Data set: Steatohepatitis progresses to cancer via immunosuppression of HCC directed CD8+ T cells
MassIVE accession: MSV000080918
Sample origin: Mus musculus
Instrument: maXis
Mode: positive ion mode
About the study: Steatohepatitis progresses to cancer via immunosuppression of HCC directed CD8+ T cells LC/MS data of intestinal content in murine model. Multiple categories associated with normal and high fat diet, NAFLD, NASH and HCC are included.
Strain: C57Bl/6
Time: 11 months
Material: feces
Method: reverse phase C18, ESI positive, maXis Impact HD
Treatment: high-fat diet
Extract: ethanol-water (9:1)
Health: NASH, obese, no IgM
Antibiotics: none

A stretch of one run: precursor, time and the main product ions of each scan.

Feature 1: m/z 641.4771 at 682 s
top: 641.4721. high: 639.4546 / 639.5306. mid: 140.0677 / 245.1925 / 246.2245 / 279.1995 / 362.2378 / 366.1554 / 625.4580 / 638.4594 / 638.6047 / 639.4001. low: 107.0865 / 344.2548 / 407.2726 / 591.4978 / 603.4955.

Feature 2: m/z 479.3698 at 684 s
top: 477.3576 / 479.3720. mid: 167.0099 / 169.9943 / 187.0313 / 195.1100 / 258.1897 / 300.2892 / 432.1290 / 446.4548 / 459.4171 / 477.2966. low: 89.0576 / 209.1837 / 223.1622 / 255.2029 / 381.3346 / 476.2461.

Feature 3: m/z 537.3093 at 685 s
top: 537.3104. mid: 180.0677 / 205.1938 / 257.0333 / 258.1599 / 262.1623 / 277.2156 / 282.2800 / 311.2422 / 318.2171 / 487.8291 / 517.4608 / 534.3912 / 534.4595 / 535.3353 / 535.3787. low: 86.0643 / 481.4537.

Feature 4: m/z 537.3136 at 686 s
top: 537.3094. high: 535.3795. mid: 83.0830 / 127.0416 / 136.0512 / 177.1072 / 226.0687 / 282.2742 / 300.2746 / 333.2559 / 373.3781 / 374.1555 / 378.3345 / 462.1573 / 514.3480 / 516.4426 / 517.4525 / 534.3857.

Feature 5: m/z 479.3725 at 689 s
top: 479.3711. high: 477.3595. mid: 145.1018 / 287.2180 / 476.3310 / 476.7772 / 477.8152. low: 117.0667 / 159.0686 / 177.0233 / 217.0871 / 236.2097 / 237.1811 / 320.2509 / 344.2901 / 359.3383 / 389.4513 / 477.3070.

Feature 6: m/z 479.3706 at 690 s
top: 477.3510 / 479.3734. mid: 111.1148 / 168.1084 / 171.1365 / 280.3074 / 282.2693 / 309.2471 / 349.2048 / 353.2887 / 365.3025 / 369.1583 / 421.1869 / 422.1086 / 425.3839 / 439.2473 / 441.2971 / 445.4114.

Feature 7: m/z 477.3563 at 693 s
top: 477.3554. mid: 284.6972 / 335.1795 / 348.2961 / 375.2733 / 381.4507 / 450.2928 / 457.2188 / 460.3958 / 471.7663 / 475.2625 / 475.3280 / 475.3881. low: 155.0098 / 205.1592 / 351.2983 / 412.7379 / 474.2193.

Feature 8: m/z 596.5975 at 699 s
top: 596.5981. high: 282.2828 / 300.2946 / 328.3311. mid: 147.1163 / 172.9646 / 221.1192 / 301.1238 / 301.2973 / 310.3150 / 317.2141 / 318.2159 / 319.1269 / 329.3227 / 391.3437 / 578.5179 / 593.4138 / 594.4398.

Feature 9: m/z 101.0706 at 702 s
top: 100.0767 / 101.0692. mid: 100.5094.

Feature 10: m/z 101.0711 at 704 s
top: 101.0705. mid: 98.0071.

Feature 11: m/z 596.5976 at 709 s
top: 596.5957. high: 300.2906 / 310.3152 / 328.3233. mid: 102.0760 / 135.1164 / 189.1765 / 191.1076 / 282.2726 / 283.2760 / 293.2892 / 301.2947 / 316.2049 / 318.2127 / 340.3604 / 421.3554 / 541.4669 / 593.4230.

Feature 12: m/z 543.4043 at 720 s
top: 543.3989. high: 541.3848 / 541.4504. mid: 156.1442 / 211.0980 / 528.4514 / 540.4081. low: 81.0704 / 139.1044 / 164.1170 / 168.1499 / 189.1290 / 322.1786 / 334.7485 / 340.3003 / 363.1550 / 480.0517 / 525.4991.

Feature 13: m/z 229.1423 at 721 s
top: 229.1425. high: 153.8859. mid: 80.9471 / 90.9773 / 144.1059 / 163.9636 / 171.1059 / 183.0028 / 187.1077 / 190.1131 / 204.9785.

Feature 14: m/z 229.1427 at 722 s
top: 229.1433. mid: 131.9713 / 148.0817 / 150.0733 / 181.9737 / 186.9781 / 189.1149 / 227.1008.

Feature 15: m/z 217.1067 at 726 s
top: 217.1070. mid: 82.9452 / 119.0875 / 151.9382 / 175.1424 / 178.1277 / 191.0999.

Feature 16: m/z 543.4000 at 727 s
top: 543.4023. mid: 523.4512 / 540.3989 / 541.3925. low: 121.1027 / 177.1584 / 204.1566 / 210.1784 / 237.2156 / 254.1653 / 263.2454 / 307.2296 / 344.9604 / 460.1355 / 503.3057 / 524.9866 / 525.3781 / 540.5319.

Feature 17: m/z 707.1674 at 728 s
top: 707.1646. high: 371.1026 / 447.1164. mid: 223.0626 / 225.0443 / 227.0410 / 297.0854 / 300.0642 / 357.0662 / 372.1108 / 373.1055 / 375.0955 / 431.0928 / 704.5057 / 704.5420 / 705.4650 / 705.5459 / 705.6005.

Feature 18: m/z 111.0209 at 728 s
top: 88.0030 / 97.0107. high: 89.0008 / 98.0004 / 100.0079 / 106.0111 / 107.0154. mid: 83.0463 / 105.9909.

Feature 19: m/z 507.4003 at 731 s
top: 505.3870 / 507.4019. low: 97.0995 / 144.1387 / 217.1965 / 231.0894 / 245.2373 / 256.2642 / 371.1888 / 376.9642 / 457.0736 / 487.4012 / 490.4318 / 491.2368 / 491.4593 / 497.8889 / 504.3730 / 505.2465.

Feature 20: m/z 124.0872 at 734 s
top: 124.0874. high: 124.0405. mid: 123.0922. low: 123.0464 / 123.9631.

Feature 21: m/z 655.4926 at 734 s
top: 655.4895. mid: 149.1354 / 652.3838 / 652.4670 / 653.4618. low: 84.0800 / 231.0549 / 236.1360 / 317.1633 / 337.1703 / 338.1774 / 445.3632 / 518.4006 / 539.0380 / 545.4880 / 546.4941 / 619.4297 / 653.3979.

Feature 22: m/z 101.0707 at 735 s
top: 101.0696. mid: 91.0101 / 99.0121.

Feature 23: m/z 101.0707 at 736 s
top: 101.0703. high: 100.0750. mid: 101.1074.

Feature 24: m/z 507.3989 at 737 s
top: 505.3857 / 507.4016. high: 142.9442. mid: 111.1185 / 118.0819 / 124.0347 / 168.9957 / 222.1118 / 282.2786 / 294.2567 / 336.1946 / 347.2693 / 357.1898 / 381.8327 / 433.7924 / 452.2731 / 493.4507 / 504.3522.

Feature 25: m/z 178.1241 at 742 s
top: 178.1261. high: 119.0473. mid: 130.0877 / 151.0861.

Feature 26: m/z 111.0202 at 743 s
top: 88.0039 / 97.0096 / 106.0149 / 109.0178. high: 100.0170. mid: 97.9933 / 107.0078.

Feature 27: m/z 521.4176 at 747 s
top: 519.4041 / 521.4158. mid: 139.0380 / 196.0787 / 205.1302 / 241.1537 / 301.2162 / 302.2199 / 465.3386 / 501.4590 / 518.4565 / 519.3491 / 519.4794. low: 76.0389 / 187.1542 / 241.1174 / 492.2502 / 518.4117.

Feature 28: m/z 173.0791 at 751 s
top: 173.0791. mid: 113.1093 / 130.1273.

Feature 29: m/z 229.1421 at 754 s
top: 229.1418. mid: 125.0726 / 130.0857 / 145.9589 / 148.0864 / 149.0686 / 200.9085 / 212.1307. low: 129.9633 / 163.9544 / 187.9873 / 190.2184.

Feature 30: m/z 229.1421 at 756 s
top: 229.1413. mid: 137.9845 / 148.0899 / 149.1164 / 163.9727 / 190.0925.
